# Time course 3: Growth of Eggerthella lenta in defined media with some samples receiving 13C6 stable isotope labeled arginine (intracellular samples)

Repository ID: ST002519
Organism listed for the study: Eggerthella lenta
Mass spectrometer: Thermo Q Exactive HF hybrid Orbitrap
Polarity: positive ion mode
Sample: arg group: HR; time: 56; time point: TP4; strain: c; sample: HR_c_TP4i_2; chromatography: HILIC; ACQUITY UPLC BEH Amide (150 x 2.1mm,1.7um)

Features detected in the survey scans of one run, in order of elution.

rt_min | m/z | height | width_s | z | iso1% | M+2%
9.35 | 213.8689 | 4.6e4 | 12 | - | - | -
9.35 | 343.2124 | 4.2e4 | 36 | - | - | -
9.35 | 344.2268 | 4.1e4 | 2 | - | - | -
9.36 | 198.1769 | 2.4e5 | 9 | - | - | -
9.36 | 103.9556 | 2.0e5 | 14 | - | - | -
9.36 | 74.0601 | 1.3e5 | 19 | - | - | -
9.36 | 124.0871 | 1.2e5 | 47 | - | - | -
9.36 | 105.9539 | 9.8e4 | 14 | - | - | -
9.36 | 196.1560 | 8.0e4 | 5 | - | - | -
9.36 | 123.9644 | 6.0e4 | 14 | - | - | -
9.36 | 213.9755 | 5.3e4 | 6 | - | - | -
9.37 | 95.0492 | 3.3e5 | 17 | - | - | -
9.37 | 70.0653 | 2.3e5 | 13 | - | - | -
9.37 | 178.0588 | 1.5e5 | 4 | - | - | -
9.37 | 121.9663 | 1.5e5 | 14 | - | - | -
9.37 | 195.1233 | 4.3e4 | 24 | - | - | -
9.39 | 87.0918 | 2.3e5 | 4 | - | - | -
9.39 | 83.0604 | 9.1e4 | 15 | - | - | -
9.39 | 197.1683 | 8.9e4 | 4 | - | - | -
9.39 | 214.9775 | 8.5e4 | 6 | - | - | -
9.39 | 196.2201 | 7.1e4 | 3 | - | - | -
9.39 | 109.0635 | 4.5e4 | 3 | - | - | -
9.40 | 134.0812 | 9.4e4 | 4 | - | - | -
9.40 | 129.0659 | 4.2e4 | 8 | - | - | -
9.41 | 162.0968 | 3.3e5 | 5 | - | - | -
9.41 | 157.0744 | 1.9e5 | 4 | - | - | -
9.41 | 313.1438 | 6.9e4 | 56 | - | - | -
9.42 | 180.4565 | 4.1e5 | 6 | - | - | -
9.42 | 181.8298 | 3.6e5 | 6 | - | - | -
9.42 | 214.0337 | 3.5e5 | 11 | - | - | -
9.42 | 721.5351 | 1.5e5 | 3 | - | - | -
9.42 | 120.0840 | 1.2e5 | 4 | - | - | -
9.42 | 383.2530 | 9.4e4 | 6 | - | - | -
9.42 | 118.4198 | 8.3e4 | 7 | - | - | -
9.43 | 176.1166 | 7.1e5 | 4 | 1 | 21 | -
9.43 | 181.8255 | 4.5e5 | 6 | - | - | -
9.43 | 180.4522 | 3.3e5 | 6 | - | - | -
9.43 | 60.0517 | 2.6e5 | 4 | - | - | -
9.43 | 119.1195 | 2.4e5 | 5 | - | - | -
9.43 | 61.0593 | 2.2e5 | 2 | - | - | -
9.43 | 90.0896 | 2.1e5 | 3 | - | - | -
9.43 | 90.3163 | 1.8e5 | 3 | - | - | -
9.43 | 130.0976 | 1.7e5 | 4 | - | - | -
9.43 | 639.3792 | 1.3e5 | 5 | - | - | -
9.43 | 90.3180 | 1.3e5 | 4 | - | - | -
9.44 | 362.2677 | 4.7e5 | 3 | - | - | -
9.44 | 163.1288 | 4.2e5 | 4 | - | - | -
9.44 | 203.1219 | 4.0e5 | 8 | - | - | -
9.44 | 185.1281 | 3.8e5 | 5 | - | - | -
9.44 | 75.0706 | 2.0e5 | 4 | - | - | -
9.44 | 163.1094 | 1.8e5 | 4 | - | - | -
9.44 | 535.3832 | 1.7e5 | 3 | - | - | -
9.44 | 136.1461 | 1.7e5 | 5 | - | - | -
9.44 | 158.0922 | 1.5e5 | 4 | - | - | -
9.44 | 134.1110 | 1.2e5 | 3 | - | - | -
9.44 | 60.0508 | 9.7e4 | 4 | - | - | -
9.44 | 584.3574 | 8.8e4 | 8 | - | - | -
9.44 | 76.0945 | 7.2e4 | 5 | - | - | -
9.44 | 103.0769 | 7.2e4 | 4 | - | - | -
9.45 | 75.0696 | 6.4e4 | 4 | - | - | -
9.46 | 117.1039 | 3.5e5 | 6 | - | - | -
9.47 | 181.1565 | 6.8e5 | 6 | - | - | -
9.47 | 96.0445 | 6.7e4 | 4 | - | - | -
9.48 | 214.0706 | 4.7e5 | 5 | - | - | -
9.48 | 89.0895 | 3.4e5 | 5 | - | - | -
9.48 | 120.0809 | 3.2e5 | 81 | - | - | -
9.48 | 214.1122 | 2.7e5 | 6 | - | - | -
9.48 | 459.2486 | 1.6e5 | 4 | - | - | -
9.49 | 104.0707 | 1.2e5 | 12 | - | - | -
9.49 | 132.1148 | 1.2e5 | 5 | - | - | -
9.49 | 159.0267 | 6.2e4 | 5 | - | - | -
9.51 | 198.1770 | 2.2e5 | 9 | - | - | -
9.51 | 214.0636 | 1.7e5 | 7 | - | - | -
9.52 | 301.0984 | 1.6e5 | 5 | - | - | -
9.52 | 197.1665 | 6.4e4 | 9 | - | - | -
9.53 | 129.1023 | 2.8e5 | 4 | - | - | -
9.53 | 169.0947 | 1.7e5 | 3 | - | - | -
9.53 | 117.1040 | 1.3e5 | 3 | - | - | -
9.53 | 148.1099 | 1.1e5 | 2 | - | - | -
9.53 | 112.0757 | 7.9e4 | 7 | - | - | -
9.53 | 195.1223 | 6.7e4 | 8 | - | - | -
9.53 | 196.2203 | 6.4e4 | 21 | - | - | -
9.53 | 116.1070 | 4.3e4 | 2 | - | - | -
9.54 | 120.0809 | 2.5e5 | 3 | - | - | -
9.54 | 214.0672 | 2.5e5 | 5 | - | - | -
9.54 | 153.1330 | 1.4e5 | 4 | - | - | -
9.54 | 162.0968 | 8.3e4 | 4 | - | - | -
9.54 | 157.0741 | 6.6e4 | 4 | - | - | -
9.54 | 102.0914 | 6.1e4 | 5 | - | - | -
9.54 | 134.0812 | 5.6e4 | 4 | - | - | -
9.55 | 138.1118 | 5.2e5 | 3 | - | - | -
9.55 | 196.1593 | 1.9e5 | 7 | - | - | -
9.55 | 213.2075 | 1.1e5 | 13 | - | - | -
9.55 | 106.0500 | 5.8e4 | 10 | - | - | -
9.55 | 60.0559 | 5.2e4 | 6 | - | - | -
9.55 | 91.0543 | 5.2e4 | 27 | - | - | -
9.56 | 150.1127 | 4.7e4 | 21 | - | - | -
9.57 | 119.0809 | 1.6e5 | 5 | - | - | -
9.57 | 493.1567 | 1.3e5 | 5 | - | - | -
9.57 | 284.2199 | 8.4e4 | 2 | - | - | -
9.58 | 70.0652 | 5.1e5 | 6 | - | - | -
9.58 | 102.0929 | 4.7e5 | 3 | - | - | -
9.58 | 136.1074 | 2.4e5 | 4 | - | - | -
9.58 | 73.0753 | 1.4e5 | 5 | - | - | -
9.58 | 103.0769 | 1.2e5 | 5 | - | - | -
9.58 | 238.0387 | 1.2e5 | 7 | - | - | -
9.58 | 329.1401 | 7.4e4 | 3 | - | - | -
9.58 | 134.0943 | 6.9e4 | 3 | - | - | -
9.58 | 159.1211 | 4.7e4 | 22 | - | - | -
9.58 | 113.1074 | 4.2e4 | 21 | - | - | -
9.59 | 270.2038 | 1.5e5 | 3 | - | - | -
9.59 | 427.1173 | 1.1e5 | 5 | - | - | -
9.59 | 140.1080 | 1.0e5 | 3 | - | - | -
9.59 | 138.5738 | 6.8e4 | 4 | - | - | -
9.59 | 331.1405 | 6.3e4 | 4 | - | - | -
9.59 | 137.6566 | 5.9e4 | 5 | - | - | -
9.59 | 145.1703 | 5.1e4 | 9 | - | - | -
9.59 | 122.1077 | 4.6e4 | 4 | - | - | -
9.60 | 122.0845 | 3.7e5 | 5 | - | - | -
9.60 | 395.1796 | 1.2e5 | 6 | - | - | -
9.60 | 138.5709 | 9.6e4 | 5 | - | - | -
9.60 | 97.0761 | 7.2e4 | 19 | - | - | -
9.60 | 429.1173 | 7.2e4 | 5 | - | - | -
9.60 | 371.3161 | 4.9e4 | 27 | - | - | -
9.61 | 214.1089 | 4.0e5 | 5 | - | - | -
9.61 | 214.1452 | 3.4e5 | 9 | - | - | -
9.61 | 196.1873 | 5.6e4 | 13 | - | - | -
9.62 | 160.0960 | 3.7e5 | 9 | - | - | -
9.62 | 196.1799 | 1.8e5 | 7 | - | - | -
9.62 | 179.1238 | 1.4e5 | 8 | - | - | -
9.62 | 233.1220 | 6.8e4 | 27 | - | - | -
9.63 | 290.0101 | 6.9e4 | 8 | - | - | -
9.63 | 162.0967 | 4.4e4 | 7 | - | - | -
9.63 | 198.1767 | 2.0e5 | 2 | - | - | -
9.63 | 214.9773 | 1.0e5 | 13 | - | - | -
9.63 | 119.0856 | 8.0e4 | 39 | - | - | -
9.63 | 387.9870 | 5.9e4 | 8 | - | - | -
9.63 | 378.0316 | 4.1e4 | 7 | - | - | -
9.64 | 282.0577 | 1.3e5 | 3 | - | - | -
9.64 | 197.1339 | 1.2e5 | 6 | - | - | -
9.64 | 292.0108 | 8.0e4 | 6 | - | - | -
9.64 | 78.0421 | 5.5e4 | 4 | - | - | -
9.65 | 343.2121 | 4.1e4 | 12 | - | - | -
9.66 | 214.0356 | 2.0e5 | 10 | - | - | -
9.66 | 142.9914 | 6.5e4 | 8 | - | - | -
9.67 | 214.0705 | 3.0e5 | 5 | - | - | -
9.67 | 198.1769 | 2.4e5 | 16 | - | - | -
9.67 | 145.9547 | 1.1e5 | 8 | - | - | -
9.67 | 389.9879 | 5.7e4 | 8 | - | - | -
9.67 | 200.0741 | 5.4e4 | 9 | - | - | -
9.67 | 240.1457 | 5.4e4 | 4 | - | - | -
9.67 | 209.0923 | 5.2e4 | 29 | - | - | -
9.67 | 283.1714 | 4.7e4 | 4 | - | - | -
9.68 | 90.0551 | 5.3e5 | 28 | - | - | -
9.68 | 95.0492 | 4.2e5 | 22 | - | - | -
9.68 | 143.9591 | 2.8e5 | 10 | - | - | -
9.68 | 139.9880 | 2.5e5 | 8 | - | - | -
9.68 | 140.9959 | 1.9e5 | 10 | - | - | -
9.68 | 182.1233 | 1.8e5 | 7 | - | - | -
9.68 | 77.0374 | 1.1e5 | 4 | - | - | -
9.68 | 142.9481 | 1.0e5 | 5 | - | - | -
9.68 | 106.0864 | 1.0e5 | 20 | - | - | -
9.68 | 141.9835 | 9.9e4 | 8 | - | - | -
9.68 | 161.9697 | 8.5e4 | 8 | - | - | -
9.68 | 134.0812 | 8.4e4 | 9 | - | - | -
9.68 | 114.9564 | 6.3e4 | 5 | - | - | -
9.68 | 188.9791 | 6.2e4 | 9 | - | - | -
9.68 | 181.1556 | 6.0e4 | 5 | - | - | -
9.68 | 159.0265 | 4.9e4 | 10 | - | - | -
9.69 | 88.0758 | 2.1e5 | 23 | - | - | -
9.69 | 105.0448 | 2.0e5 | 27 | - | - | -
9.69 | 215.1045 | 1.3e5 | 6 | - | - | -
9.69 | 236.9568 | 1.0e5 | 15 | - | - | -
9.69 | 197.1674 | 1.0e5 | 3 | - | - | -
9.69 | 98.9614 | 8.7e4 | 6 | - | - | -
9.69 | 198.1953 | 6.9e4 | 3 | - | - | -
9.69 | 116.9719 | 6.3e4 | 10 | - | - | -
9.69 | 106.0498 | 5.7e4 | 13 | - | - | -
9.69 | 215.1502 | 4.2e4 | 6 | - | - | -
9.70 | 214.0636 | 2.2e5 | 6 | - | - | -
9.70 | 148.1125 | 5.5e4 | 9 | - | - | -
9.71 | 60.0446 | 4.1e5 | 23 | - | - | -
9.71 | 86.0601 | 1.6e5 | 100 | - | - | -
9.71 | 214.1190 | 8.8e4 | 6 | - | - | -
9.71 | 139.0503 | 5.5e4 | 28 | - | - | -
9.72 | 293.9078 | 9.4e4 | 13 | - | - | -
9.72 | 238.9519 | 5.5e4 | 4 | - | - | -
9.72 | 182.1905 | 4.7e4 | 31 | - | - | -
9.73 | 214.0670 | 2.8e5 | 6 | - | - | -
9.73 | 196.1615 | 2.6e5 | 13 | - | - | -
9.73 | 113.0710 | 6.2e4 | 23 | - | - | -
9.73 | 89.0895 | 4.4e4 | 9 | - | - | -
9.74 | 139.1230 | 9.4e4 | 39 | - | - | -
9.74 | 198.1741 | 5.6e4 | 13 | - | - | -
9.74 | 103.0542 | 4.7e4 | 4 | - | - | -
9.78 | 196.1801 | 1.5e5 | 4 | - | - | -
9.78 | 86.0601 | 1.5e5 | 2 | - | - | -
9.78 | 259.0601 | 1.1e5 | 4 | - | - | -
9.79 | 88.0757 | 1.7e5 | 3 | - | - | -
9.79 | 216.0807 | 1.1e5 | 18 | 1 | 26 | -
